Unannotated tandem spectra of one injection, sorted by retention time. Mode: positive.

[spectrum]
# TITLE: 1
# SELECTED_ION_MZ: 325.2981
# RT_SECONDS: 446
m/z (Th)	int
157.1037	100.0
99.0790	93.5
310.2318	77.4
323.1953	77.4
314.7762	74.2
283.1705	70.9
105.0703	67.7
282.2679	67.7
269.1398	64.5
289.2618	64.5
127.1077	54.8
311.2944	54.8

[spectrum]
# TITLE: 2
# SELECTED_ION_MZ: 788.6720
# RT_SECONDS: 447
m/z (Th)	int
173.1501	100.0
771.5787	52.3
231.1947	47.7
289.2357	46.8
233.1771	40.4
772.5778	37.6
290.2366	31.2
115.1169	25.7
515.2111	25.7
405.3171	24.8
365.1374	23.8
786.9890	23.8
511.0542	22.9
645.3771	22.9
187.1502	22.0
341.2769	22.0
425.3040	22.0
268.1003	21.1
353.2173	21.1
464.3293	21.1
477.3389	21.1
119.0865	20.2
237.1802	20.2
309.2101	20.2
608.4392	20.2
767.5385	20.2
139.0703	19.3
283.2608	19.3

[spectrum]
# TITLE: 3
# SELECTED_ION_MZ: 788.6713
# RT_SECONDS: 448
m/z (Th)	int
231.1935	100.0
771.5875	81.6
173.1571	73.7
115.1102	72.4
289.2362	67.1
233.1767	53.9
117.0931	51.3
133.0860	46.1
365.1322	46.1
425.3041	46.1
772.5907	46.1
321.2145	42.1
447.2917	42.1
347.2741	40.8
243.1451	36.9
375.2759	36.9
291.2102	35.5
232.1943	34.2
425.3902	32.9
159.1212	31.6
538.7650	31.6
168.1077	30.3
184.0742	30.3
477.3011	30.3
537.2477	30.3
555.3190	30.3
143.1085	28.9
174.1597	28.9

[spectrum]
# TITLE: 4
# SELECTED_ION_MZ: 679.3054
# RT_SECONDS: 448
m/z (Th)	int
365.1343	100.0
337.1049	40.3
366.1398	22.1
338.1103	8.9
367.1412	6.0
339.1222	4.0

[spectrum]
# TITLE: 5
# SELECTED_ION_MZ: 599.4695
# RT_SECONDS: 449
m/z (Th)	int
309.2791	100.0
133.0847	34.7
310.2803	31.0
365.1366	23.3
591.4200	22.9
135.1154	19.9
590.9114	19.9
261.1083	14.0
427.3500	14.0
141.1127	12.5
337.1099	11.8
212.1312	11.1
170.8720	9.6
301.1627	9.6
597.3731	9.6
293.2078	8.9
542.4910	8.9
109.1006	8.5
237.1404	8.5
428.3616	8.5
429.3276	8.5
106.0365	8.1
222.1354	8.1
395.3298	8.1
429.1876	8.1
432.3608	8.1
593.8883	8.1
227.1864	7.8

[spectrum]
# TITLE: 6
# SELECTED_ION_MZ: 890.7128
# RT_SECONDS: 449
m/z (Th)	int
283.2638	100.0
284.2665	24.6
119.0858	16.8
815.5721	12.3
887.5833	12.3
272.0866	11.1
185.1321	9.8
328.1070	9.8
459.3601	9.8
508.2849	9.8
602.3733	9.8
409.3309	9.4
523.3527	9.4
95.0481	9.0
177.1140	9.0
307.0359	9.0
413.2339	9.0
413.3309	9.0
807.5238	9.0
241.1002	8.6
561.3823	8.6
425.6979	8.2
111.0803	7.8
541.3478	7.8
541.3802	7.8
635.3752	7.8
549.4242	6.6
639.3534	6.6

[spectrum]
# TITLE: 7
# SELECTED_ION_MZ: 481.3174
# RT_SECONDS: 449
m/z (Th)	int
141.1104	100.0
274.1007	57.9
121.1062	49.1
281.1592	47.4
113.0925	45.6
466.3827	43.8
177.1161	42.1
283.1754	42.1
295.2216	42.1
108.0834	40.3
133.0710	38.6
193.2260	38.6
237.2200	38.6
286.2838	38.6
366.1349	38.6
397.2336	38.6
297.0880	36.9
299.2887	36.9
423.3224	36.9
435.1767	36.9
479.3674	36.9
171.0982	35.1
245.1457	35.1
263.1427	35.1
167.1527	33.3
239.1503	33.3
266.2123	33.3
271.2293	33.3

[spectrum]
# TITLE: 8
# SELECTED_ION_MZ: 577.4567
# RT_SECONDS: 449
m/z (Th)	int
309.2784	100.0
568.9016	24.5
337.1046	21.5
310.2824	18.0
569.4038	16.7
177.1115	15.7
261.1098	13.7
365.1371	12.5
338.1096	11.1
571.8650	10.0
123.1129	9.3
311.2832	9.3
525.3057	9.3
265.2497	8.1
569.8916	8.1
284.2689	6.7
427.8172	6.7
571.3820	6.5
406.2475	6.0
393.2137	5.8
567.2548	5.8
575.8676	5.8
201.1743	5.6
264.1338	5.6
339.2525	5.6
497.4244	5.6
149.1358	5.3
233.1769	5.3

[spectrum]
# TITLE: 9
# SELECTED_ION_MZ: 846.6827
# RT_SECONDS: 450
m/z (Th)	int
283.2646	100.0
284.2667	44.8
830.5932	20.5
829.5912	14.0
844.6459	12.3
844.6038	9.1
831.5878	8.8
133.0882	8.4
199.0705	8.4
159.1437	7.8
348.2614	7.8
519.3078	7.8
117.0680	7.5
153.0532	7.5
161.1187	7.5
302.2055	7.5
494.2677	7.5
395.1163	7.1
121.1055	6.8
200.0732	6.8
277.1819	6.8
292.2077	6.8
439.3257	6.8
467.2613	6.8
485.2743	6.8
797.1334	6.8
273.1239	6.5
369.2802	6.5

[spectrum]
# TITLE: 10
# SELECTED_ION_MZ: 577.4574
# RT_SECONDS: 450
m/z (Th)	int
309.2778	100.0
337.1022	34.3
310.2789	29.1
261.1111	25.8
568.8936	25.4
575.3963	18.7
133.0869	18.3
575.3609	15.3
365.1362	14.2
338.0996	12.3
571.3754	11.9
569.9346	11.6
361.2135	10.8
366.1361	10.4
569.4034	10.4
393.2107	9.7
571.7668	9.7
263.2362	9.3
189.1710	9.0
295.2027	9.0
320.1855	9.0
109.0995	8.6
221.1172	8.6
255.2431	8.6
397.3326	8.6
569.8801	8.6
136.1202	8.2
145.0966	8.2

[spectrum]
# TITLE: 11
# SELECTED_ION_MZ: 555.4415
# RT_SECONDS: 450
m/z (Th)	int
309.2785	100.0
547.3852	36.9
546.8823	26.5
310.2819	25.8
549.8665	15.5
549.3661	15.2
553.3669	11.9
437.2487	11.3
265.2478	10.2
133.0874	9.1
547.8880	8.8
311.2837	8.2
161.1364	7.5
177.1094	6.6
553.7318	6.6
205.0903	6.4
401.2936	6.4
408.7799	6.4
195.1737	6.0
247.2483	6.0
271.1625	5.7
265.1493	5.5
337.1013	5.5
342.1957	5.5
524.8591	5.5
553.4130	5.5
473.3393	5.3
159.1020	5.1

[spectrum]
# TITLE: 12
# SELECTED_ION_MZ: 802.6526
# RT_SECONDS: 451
m/z (Th)	int
283.2624	100.0
284.2654	29.6
785.5679	26.7
786.5701	16.1
133.0827	8.7
503.2904	7.2
800.5422	7.2
610.4517	6.8
788.5851	6.8
210.1099	6.2
365.1351	6.0
415.3389	6.0
791.0471	5.2
351.1966	5.0
420.1536	5.0
787.5678	5.0
157.1037	4.6
799.4684	4.6
399.3127	4.4
551.3022	4.4
746.4251	4.4
105.0765	4.3
179.1115	4.3
245.0866	4.3
303.1118	4.3
311.1675	4.3
493.3401	4.3
138.9625	4.1

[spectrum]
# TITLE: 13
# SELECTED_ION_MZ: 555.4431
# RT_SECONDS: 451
m/z (Th)	int
309.2798	100.0
546.8876	37.8
549.3607	25.4
310.2822	21.2
123.1180	15.5
133.0875	14.5
547.3790	13.4
265.2562	13.1
313.2754	12.4
177.1134	11.7
415.2329	11.3
389.3205	11.0
547.8797	11.0
485.2700	10.6
211.1296	9.9
232.1307	9.9
196.0859	9.5
443.2768	9.5
462.3778	9.5
477.2752	9.5
505.3308	9.5
550.3667	9.5
372.0439	9.2
401.2260	9.2
414.2612	8.8
120.0794	8.5
261.1337	8.5
293.2487	8.5

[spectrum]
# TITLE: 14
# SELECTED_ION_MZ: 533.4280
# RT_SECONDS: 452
m/z (Th)	int
309.2796	100.0
525.3687	27.5
452.3948	26.1
310.2793	16.2
527.8465	15.6
527.3459	15.1
524.8730	12.4
525.8719	12.4
457.3501	11.8
133.0833	8.3
526.3728	6.5
435.3678	5.1
265.2569	5.0
473.2659	5.0
135.0022	4.7
121.1033	4.5
321.2419	4.5
531.3575	4.5
453.4044	4.4
481.2578	4.4
254.1390	4.2
311.2846	4.2
149.1395	4.1
353.7594	4.1
243.1451	3.9
393.2060	3.9
109.1006	3.8
147.1139	3.8

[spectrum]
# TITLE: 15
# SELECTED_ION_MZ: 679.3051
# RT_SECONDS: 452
m/z (Th)	int
365.1360	100.0
337.1046	49.2
366.1403	26.7
338.1049	11.2
367.1419	4.7
637.3103	4.4

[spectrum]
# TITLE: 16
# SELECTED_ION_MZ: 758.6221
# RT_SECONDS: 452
m/z (Th)	int
283.2635	100.0
284.2648	22.0
741.5336	16.0
756.0304	12.1
742.5373	9.6
743.5367	8.8
755.5217	8.0
177.1121	5.9
365.1380	5.5
327.2962	5.2
371.3220	4.8
366.1376	4.4
337.1037	4.3
133.0856	4.2
221.1396	4.2
225.1594	3.3
286.2705	3.3
131.0787	3.2
578.5286	3.2
109.1007	3.1
132.0798	3.1

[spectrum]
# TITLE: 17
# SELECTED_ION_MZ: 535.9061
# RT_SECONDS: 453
m/z (Th)	int
309.2772	100.0
457.3510	65.3
533.3836	38.0
533.8890	34.1
310.2827	31.0
524.8685	29.1
534.3870	28.2
525.3677	18.4
527.3531	18.0
525.8733	14.7
459.3680	13.0
458.3522	12.6
133.0833	11.1
175.1057	8.0
527.8522	8.0
533.3279	7.6
453.3998	6.7
455.4061	6.7
311.2860	6.3
295.6917	6.1
437.3738	6.1
449.8228	6.1
199.1268	5.9
225.1147	5.9
205.1532	5.6
321.2291	5.4
528.3573	5.4
144.0759	5.2

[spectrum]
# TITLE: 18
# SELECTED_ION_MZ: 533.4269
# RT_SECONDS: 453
m/z (Th)	int
309.2798	100.0
452.3940	43.5
524.8711	41.0
525.3704	38.5
527.3513	33.4
310.2785	32.5
457.3490	31.5
435.3724	28.1
133.0859	21.1
531.3820	19.6
527.8475	18.9
531.3153	16.7
453.3994	15.1
525.3107	13.9
111.1139	12.6
275.1530	11.0
525.8761	11.0
239.1471	10.7
295.2252	10.1
340.2253	10.1
408.3102	8.8
474.3178	8.5
528.3461	8.5
163.0741	8.2
349.1873	8.2
530.3657	8.2
95.0114	7.9
366.2418	7.9

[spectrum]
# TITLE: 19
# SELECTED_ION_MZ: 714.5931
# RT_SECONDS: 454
m/z (Th)	int
283.2644	100.0
697.5093	18.9
284.2675	15.2
698.5090	10.8
415.3377	5.3
309.1934	5.1
177.1136	4.6
285.2715	4.1
286.2695	3.7
397.2380	3.7
699.5361	3.6
371.2369	3.3
133.0855	3.2
712.3660	3.1
265.1702	3.0
299.6882	3.0
371.3161	3.0

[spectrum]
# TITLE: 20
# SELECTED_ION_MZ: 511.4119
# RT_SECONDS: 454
m/z (Th)	int
309.2791	100.0
505.3313	37.2
503.3607	35.4
502.8563	31.4
505.8369	27.5
133.0836	19.3
310.2834	19.3
195.1212	13.0
503.8539	12.4
509.3477	11.8
265.2555	11.2
372.7310	9.7
481.2583	9.1
492.2990	9.1
177.1166	8.8
379.8427	8.5
144.0760	8.2
254.1488	8.2
433.7268	8.2
383.7859	7.9
119.0903	7.6
506.0378	7.6
506.3427	7.6
124.1195	7.3
166.1673	7.3
227.1807	7.3
342.7518	7.3
398.2610	7.3

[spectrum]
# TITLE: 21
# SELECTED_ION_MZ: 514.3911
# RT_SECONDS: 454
m/z (Th)	int
309.2788	100.0
511.8750	35.0
505.3361	32.3
502.8530	32.0
511.3712	27.4
435.3649	23.5
503.3600	22.5
133.0893	21.6
310.2816	21.6
512.3743	17.6
505.8351	14.7
506.3365	13.4
255.2181	10.5
511.7518	9.5
512.8721	8.8
137.1336	8.5
311.2843	8.5
364.2205	8.5
107.0862	8.2
124.0841	8.2
373.7220	8.2
474.7555	8.2
217.9596	7.8
324.2867	7.8
366.1506	7.8
481.3412	7.8
191.1865	7.5
222.1535	7.5

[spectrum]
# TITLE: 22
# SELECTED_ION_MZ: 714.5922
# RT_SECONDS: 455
m/z (Th)	int
283.2633	100.0
284.2636	33.8
697.5142	32.1
711.4967	17.4
712.5255	16.4
702.9962	13.0
713.0043	11.7
712.0181	11.4
149.1360	10.0
365.1355	9.4
160.1236	9.0
241.1252	9.0
569.3599	9.0
127.9068	8.7
163.1532	8.7
272.2050	8.4
367.1416	8.4
703.4805	8.4
121.0991	8.0
230.1511	8.0
699.5135	8.0
129.0742	7.7
145.1064	7.7
203.1732	7.7
254.1584	7.7
322.2456	7.7
327.0746	7.7
404.1429	7.7

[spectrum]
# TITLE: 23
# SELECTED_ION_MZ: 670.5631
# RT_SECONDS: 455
m/z (Th)	int
283.2637	100.0
653.4839	27.2
284.2670	26.7
654.4896	11.6
327.2852	6.6
285.2713	5.4
655.4910	4.6
337.1068	4.4
163.0748	3.6
281.2470	3.5
415.3453	3.4
105.0340	3.3
366.1387	3.0

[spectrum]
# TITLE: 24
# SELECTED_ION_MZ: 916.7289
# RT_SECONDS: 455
m/z (Th)	int
309.2789	100.0
310.2830	28.2
789.9948	13.8
677.9695	11.2
899.6401	9.3
133.0852	8.6
900.6335	7.6
565.9606	6.6
321.9316	5.3
121.0986	4.4
433.9368	4.4
309.1893	4.2
341.9342	4.1
319.9393	3.7
441.3602	3.7
311.2851	3.5
239.9904	3.4
454.9270	3.4
95.0870	3.3
432.9322	3.3
97.1022	3.1
901.6268	3.1

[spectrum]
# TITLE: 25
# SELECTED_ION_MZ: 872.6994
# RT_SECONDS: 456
m/z (Th)	int
309.2792	100.0
310.2815	20.5
855.6082	16.8
856.6069	8.4
870.5587	6.1
311.2827	5.0
221.1382	4.6
103.0606	4.4
205.1960	4.4
303.0984	4.0
310.2287	3.8
616.5143	3.8
676.0543	3.8
777.0103	3.8
830.9985	3.7
843.6090	3.7
133.0872	3.5
142.0807	3.5
309.3818	3.5
431.1634	3.5
438.2560	3.5
495.3210	3.5
95.0812	3.4
300.0359	3.4
343.1458	3.4
475.2971	3.4
853.6404	3.4
177.1175	3.2

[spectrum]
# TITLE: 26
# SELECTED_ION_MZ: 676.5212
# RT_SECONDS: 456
m/z (Th)	int
365.1357	100.0
337.1052	55.7
366.1395	15.6
338.1072	9.4
163.0779	9.2
105.0325	4.1
674.4993	4.1
673.4182	3.8
190.0803	3.5
673.5267	3.4
311.7644	3.3
313.2722	3.0
344.1590	3.0
411.2766	3.0
506.4136	3.0
661.3913	3.0

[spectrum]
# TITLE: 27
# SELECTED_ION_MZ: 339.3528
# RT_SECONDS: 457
m/z (Th)	int
337.1052	100.0
153.1267	9.9
303.2999	8.5
321.3104	8.5
177.1662	7.9
163.0775	7.8
149.1316	6.5
135.1182	6.2
209.1898	6.2
191.1755	5.6
111.1174	5.2
304.3043	5.2
195.1730	4.9
181.1576	4.6
155.1810	4.1
205.1979	4.1
105.0325	4.0
224.2048	4.0
125.1383	3.8
251.2349	3.8
247.2471	3.7
163.1477	3.5
275.2642	3.5
314.1173	3.5
97.0630	3.3
129.0923	3.3
175.1362	3.3
186.1590	3.3

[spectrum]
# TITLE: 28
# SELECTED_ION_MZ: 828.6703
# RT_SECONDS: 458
m/z (Th)	int
309.2782	100.0
310.2815	22.5
811.5793	11.5
812.5848	9.0
177.1112	4.6
551.3039	3.7
173.1527	3.6
353.3057	3.4
135.1161	3.3

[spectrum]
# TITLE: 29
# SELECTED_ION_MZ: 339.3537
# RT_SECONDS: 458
m/z (Th)	int
337.1050	100.0
303.3023	6.2
105.0331	5.5
321.3156	5.5
237.2180	4.2
304.3088	4.1
331.2112	3.7
199.0818	3.4
210.1985	3.3
149.1316	3.1
277.9754	3.1
139.1139	3.0
303.2331	3.0

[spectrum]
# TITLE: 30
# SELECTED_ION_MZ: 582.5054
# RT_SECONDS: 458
m/z (Th)	int
283.2625	100.0
565.4312	34.2
284.2666	15.9
501.3761	12.0
566.4351	11.7
411.2007	4.9
177.1112	4.6
133.0857	4.4
283.3346	3.9
579.4277	3.6
310.1361	3.5
580.4254	3.4
357.1911	3.1
565.5043	3.1

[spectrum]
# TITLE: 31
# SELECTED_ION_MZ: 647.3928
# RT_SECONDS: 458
m/z (Th)	int
337.1046	100.0
527.3927	57.6
239.0830	18.5
602.4276	18.5
528.3986	17.5
639.4377	17.5
435.3029	15.6
625.4432	15.2
142.9414	14.2
303.2331	14.2
607.4276	13.9
639.9226	13.9
567.3817	13.6
309.1206	12.6
543.3851	12.2
479.3364	11.9
353.1465	11.6
366.1389	11.6
603.4245	11.6
644.5090	11.6
265.0965	11.3
133.0856	10.9
330.1884	10.9
626.4453	10.9
251.1212	10.6
645.3962	10.6
645.4423	9.9
529.4055	9.6

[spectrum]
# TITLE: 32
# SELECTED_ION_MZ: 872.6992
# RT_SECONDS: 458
m/z (Th)	int
309.2784	100.0
310.2853	40.3
176.1517	26.6
513.3583	26.6
147.1202	21.6
133.0917	20.1
192.0946	19.4
495.3339	19.4
311.2798	18.7
435.3220	18.7
99.0474	17.3
351.2138	17.3
855.6096	17.3
244.1600	16.6
300.2699	16.6
454.3501	16.6
528.2491	16.6
856.5926	16.6
119.0858	15.8
279.2431	15.8
366.1655	15.8
430.3048	15.8
537.3586	15.8
205.1844	15.1
509.3434	15.1
531.3243	15.1
542.3893	15.1
573.4085	15.1

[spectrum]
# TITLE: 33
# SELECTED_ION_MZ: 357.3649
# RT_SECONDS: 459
m/z (Th)	int
163.0751	100.0
105.0332	34.2
355.2818	10.9
167.1435	5.6
227.1976	5.1
321.3148	4.9
177.1635	4.6
209.1887	4.5
223.2029	4.2
303.3031	3.8
199.1690	3.7
155.1066	3.4
303.7439	3.4
162.8470	3.2
129.0945	3.1
303.2435	3.1
111.0809	3.0
157.1222	3.0
295.1919	3.0

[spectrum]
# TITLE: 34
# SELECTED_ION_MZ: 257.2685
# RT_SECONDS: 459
m/z (Th)	int
103.0764	100.0
117.0915	53.8
163.0776	50.0
101.0600	41.3
149.1320	38.6
139.1112	29.9
173.1518	29.9
187.1704	28.3
121.1018	26.6
105.0364	25.5
95.0823	22.8
131.1058	22.8
177.1622	22.3
115.0750	20.7
135.1092	20.7
145.1242	20.7
159.1369	19.6
219.2111	18.5
237.2160	17.4
201.1904	15.8
248.1621	14.7
97.0990	14.1
111.0797	14.1
189.1794	14.1
97.0649	13.6
136.1203	13.6
181.1612	13.6
89.0536	13.0

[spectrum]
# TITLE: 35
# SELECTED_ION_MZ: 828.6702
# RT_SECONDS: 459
m/z (Th)	int
309.2780	100.0
173.1535	58.7
231.1979	50.0
232.1981	23.0
310.2800	18.9
117.0927	13.7
115.1130	13.4
811.5763	11.5
347.2791	9.6
723.5398	9.3
513.3588	9.0
174.1557	8.7
269.7306	8.7
102.1020	8.1
356.7874	8.1
825.9662	8.1
121.0946	7.8
452.2717	7.8
99.0435	7.5
119.0858	7.5
175.1332	7.5
231.0597	7.5
363.2610	7.5
146.9611	7.1
157.1206	7.1
227.0577	7.1
298.7319	7.1
335.2874	7.1

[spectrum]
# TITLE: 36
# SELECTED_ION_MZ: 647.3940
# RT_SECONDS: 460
m/z (Th)	int
337.1059	100.0
527.3901	28.4
250.1175	27.9
645.4345	27.9
338.1077	25.6
567.3857	23.7
607.4264	22.3
243.1194	18.6
528.3956	18.1
310.1574	17.2
602.4147	17.2
567.4534	16.7
283.1048	15.8
371.2544	14.4
584.4170	13.5
372.2110	13.0
143.9828	12.6
105.0704	12.1
152.0024	12.1
155.1809	11.6
183.1196	11.6
287.1426	11.6
354.2346	11.6
231.1322	11.2
319.2381	11.2
365.2112	11.2
404.7663	11.2
429.3032	11.2

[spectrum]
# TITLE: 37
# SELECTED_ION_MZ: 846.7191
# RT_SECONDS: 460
m/z (Th)	int
231.1923	100.0
173.1519	94.5
289.2398	82.6
115.1113	55.0
347.2799	55.0
829.6246	49.6
249.2102	44.0
117.0917	38.5
233.1778	33.0
830.6310	32.1
843.5899	31.2
509.3392	30.3
174.1578	28.5
307.2456	28.5
291.2198	27.5
232.1955	24.8
779.4077	23.9
105.0663	22.9
123.0475	22.9
147.1154	22.0
290.2368	22.0
367.2698	22.0
765.5417	22.0
552.4559	21.1
561.3940	21.1
621.4239	21.1
743.5224	21.1
348.2808	20.2

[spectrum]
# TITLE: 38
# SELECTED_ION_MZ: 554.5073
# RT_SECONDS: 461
m/z (Th)	int
537.4370	100.0
327.2006	30.8
538.4343	26.0
177.1108	17.9
539.4496	16.3
299.2965	12.5
133.0864	11.5
255.2656	10.3
552.3531	10.3
337.1014	9.6
144.9866	9.3
265.1689	9.3
294.2371	9.0
299.1101	8.7
136.0508	8.3
127.1456	8.0
425.2676	8.0
343.3262	7.7
428.2578	7.4
428.7639	7.4
511.7650	7.4
549.4039	7.4
300.2927	7.0
309.1843	7.0
328.2123	7.0
437.2740	7.0
504.3127	7.0
504.8665	7.0

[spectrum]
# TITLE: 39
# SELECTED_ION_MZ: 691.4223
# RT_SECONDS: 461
m/z (Th)	int
571.4168	100.0
391.2729	57.1
337.1028	55.5
237.0702	53.9
687.9386	49.2
587.3985	47.6
204.1633	46.0
611.4676	46.0
207.1056	44.4
243.1174	44.4
655.4765	44.4
137.0940	42.8
142.9385	41.3
173.1355	41.3
287.1409	41.3
469.3600	41.3
572.4254	41.3
220.1429	39.7
247.1641	39.7
406.9574	39.7
365.8423	38.1
498.2943	38.1
123.0784	36.5
125.0582	36.5
226.1240	36.5
252.1874	36.5
299.1479	36.5
309.2807	36.5

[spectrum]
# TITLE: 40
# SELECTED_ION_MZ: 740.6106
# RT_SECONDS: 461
m/z (Th)	int
309.2786	100.0
723.5222	39.6
310.2822	25.1
724.5325	17.3
133.0895	7.0
177.1095	5.5
738.4017	4.4
109.1026	4.1
95.0864	4.0
134.0890	3.9
311.2821	3.7
737.4016	3.7
111.0831	3.5
175.1505	3.4
593.3511	3.3
635.4790	3.2

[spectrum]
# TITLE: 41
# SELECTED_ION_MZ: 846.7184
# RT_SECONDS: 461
m/z (Th)	int
173.1538	100.0
829.6236	46.0
231.1965	33.0
115.1119	21.0
289.2420	19.9
830.6238	18.2
290.2354	17.0
347.2815	17.0
163.0882	15.3
337.1082	15.3
115.0739	14.8
101.0620	14.2
169.0759	14.2
215.1595	14.2
414.1765	14.2
681.5602	14.2
116.1149	13.6
174.1572	13.6
291.2133	13.6
367.1593	13.6
137.1266	13.1
189.0919	13.1
269.2542	13.1
296.2629	13.1
430.2719	13.1
491.3376	13.1
829.6860	13.1
831.6205	13.1

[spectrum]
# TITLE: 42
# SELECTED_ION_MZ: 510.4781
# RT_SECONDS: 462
m/z (Th)	int
493.4093	100.0
494.4131	39.2
283.1757	29.0
133.0856	19.4
177.1133	14.7
495.4146	13.1
449.3819	10.3
284.1796	9.8
105.0724	7.0
299.2893	6.8
344.3214	5.8
255.2706	5.6
507.3578	5.6
204.0100	4.4
222.1474	4.4
125.1326	4.2
169.1198	4.2
178.1151	4.2
343.3221	4.2
455.3425	4.2
460.2961	4.2
465.3944	4.2
404.0388	4.0
405.3538	4.0
469.8167	4.0
112.0485	3.8
117.0917	3.8
316.2915	3.8

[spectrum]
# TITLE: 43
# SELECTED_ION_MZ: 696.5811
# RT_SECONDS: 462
m/z (Th)	int
309.2789	100.0
679.5003	33.1
310.2809	28.6
680.5005	11.6
381.1117	6.2
109.1056	4.5
177.1136	4.2
247.2415	4.0
121.0991	3.7
694.4670	3.6
309.1873	3.1
107.0504	3.0

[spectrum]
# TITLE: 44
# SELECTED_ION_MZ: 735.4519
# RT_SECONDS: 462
m/z (Th)	int
309.2809	100.0
615.4457	88.1
616.4499	65.8
733.5247	65.8
239.0865	55.3
635.4580	46.0
435.3014	44.7
365.1375	42.1
617.4454	39.5
733.5675	39.5
538.1749	36.8
466.8178	34.2
428.7474	32.9
610.7419	32.9
174.0313	31.6
361.2327	30.3
419.2985	30.3
632.4373	30.3
165.0951	29.0
389.1795	29.0
247.1391	27.6
407.3626	27.6
469.3513	27.6
661.4625	27.6
199.0763	26.3
255.1640	26.3
348.2521	26.3
366.1371	26.3

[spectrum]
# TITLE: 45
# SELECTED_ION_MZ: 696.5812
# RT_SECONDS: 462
m/z (Th)	int
309.2798	100.0
310.2831	33.7
679.5014	31.0
680.5027	13.7
133.0873	8.3
681.5022	4.6
382.1142	3.6
397.3345	3.6
121.1006	3.5
441.3596	3.4

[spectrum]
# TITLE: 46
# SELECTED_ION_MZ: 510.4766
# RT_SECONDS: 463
m/z (Th)	int
493.4113	100.0
133.0856	26.6
177.1124	22.5
283.1758	21.8
494.4115	21.1
453.3331	13.9
495.4136	13.9
284.1761	11.3
405.3590	10.1
211.2438	9.4
300.2943	9.1
461.8098	8.4
343.3186	7.7
392.7492	7.4
141.1627	6.5
449.7921	6.5
410.7606	6.2
449.3662	6.2
467.7973	6.2
221.1370	6.0
449.2328	6.0
485.8081	6.0
101.0580	5.8
123.1181	5.8
199.1268	5.8
239.1371	5.8
151.0979	5.5
157.0889	5.5

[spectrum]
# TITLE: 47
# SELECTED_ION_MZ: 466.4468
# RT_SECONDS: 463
m/z (Th)	int
449.3840	100.0
239.1507	41.0
450.3888	27.0
177.1107	17.2
133.0847	12.4
299.2923	10.8
221.1391	8.3
300.3029	8.0
451.3965	7.8
240.1473	6.4
361.3349	5.7
147.1185	4.8
105.0745	4.5
343.3213	4.3
451.3214	4.3
301.3058	4.0
407.0418	4.0
173.0780	3.8
211.2434	3.8
344.3142	3.8
416.2711	3.8
430.2927	3.8
428.3442	3.7
119.0838	3.5
162.1173	3.5
308.2951	3.5
323.3243	3.5
422.3699	3.5

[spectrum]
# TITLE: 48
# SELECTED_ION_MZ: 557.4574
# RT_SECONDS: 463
m/z (Th)	int
548.9011	100.0
371.1038	69.4
549.4037	69.4
551.3835	67.1
373.1086	65.9
549.8985	56.5
550.4035	47.1
133.0833	44.7
555.3930	44.7
299.0576	43.5
282.0521	42.4
555.4373	35.3
95.0521	34.1
207.0322	34.1
267.0079	34.1
124.0841	33.0
372.0990	33.0
218.1504	31.8
439.2637	31.8
539.3922	31.8
287.2234	30.6
320.1824	30.6
356.0692	30.6
453.2948	30.6
502.3482	30.6
309.1895	29.4
320.7661	29.4
436.7713	29.4

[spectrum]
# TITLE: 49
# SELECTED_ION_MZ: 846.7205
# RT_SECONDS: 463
m/z (Th)	int
173.1520	100.0
829.6312	50.4
765.5406	31.9
231.1952	31.0
712.3267	23.9
766.5215	23.9
529.2645	23.0
153.9870	22.1
365.1337	22.1
685.5162	22.1
831.6060	22.1
171.0568	21.2
232.2068	20.4
723.5510	20.4
631.3430	19.5
147.1203	18.6
357.1371	18.6
366.1353	18.6
506.2570	18.6
756.3337	18.6
213.1607	17.7
413.3718	17.7
660.5887	17.7
723.5029	17.7
737.5064	17.7
227.2317	16.8
289.2402	16.8
321.0582	16.8

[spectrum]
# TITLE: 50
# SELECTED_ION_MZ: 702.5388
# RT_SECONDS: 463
m/z (Th)	int
365.1359	100.0
163.0741	22.9
700.5223	15.7
343.1506	13.3
699.5310	9.0
700.4427	8.7
186.1129	7.5
91.0592	7.2
105.0335	7.2
581.3249	7.0
225.1296	6.7
582.7111	6.7
245.1460	6.4
295.2236	6.4
164.0826	6.1
179.1090	6.1
233.0740	6.1
407.0458	6.1
425.3497	6.1
123.0784	5.8
412.3175	5.8
419.2266	5.8
688.3665	5.8
157.9748	5.5
203.1873	5.5
241.1097	5.5
309.2909	5.5
360.1669	5.5

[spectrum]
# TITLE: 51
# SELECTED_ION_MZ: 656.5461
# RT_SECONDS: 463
m/z (Th)	int
309.2797	100.0
310.2791	74.6
653.5052	48.4
654.5083	24.2
636.4842	22.1
375.2029	14.8
635.4754	13.1
354.3079	11.9
611.4941	11.9
311.2827	11.5
613.3687	11.5
199.1353	11.1
371.2432	11.1
365.1279	10.7
274.2623	10.2
338.1068	10.2
447.2208	10.2
227.1208	9.8
265.1644	9.8
309.1930	9.8
149.1287	9.4
151.0822	9.4
293.1775	9.0
625.4172	9.0
136.1227	8.6
259.1654	8.6
309.3768	8.6
477.2540	8.6

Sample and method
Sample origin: Homo sapiens
Acquired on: maXis
Sample: material: skin swab
Dataset: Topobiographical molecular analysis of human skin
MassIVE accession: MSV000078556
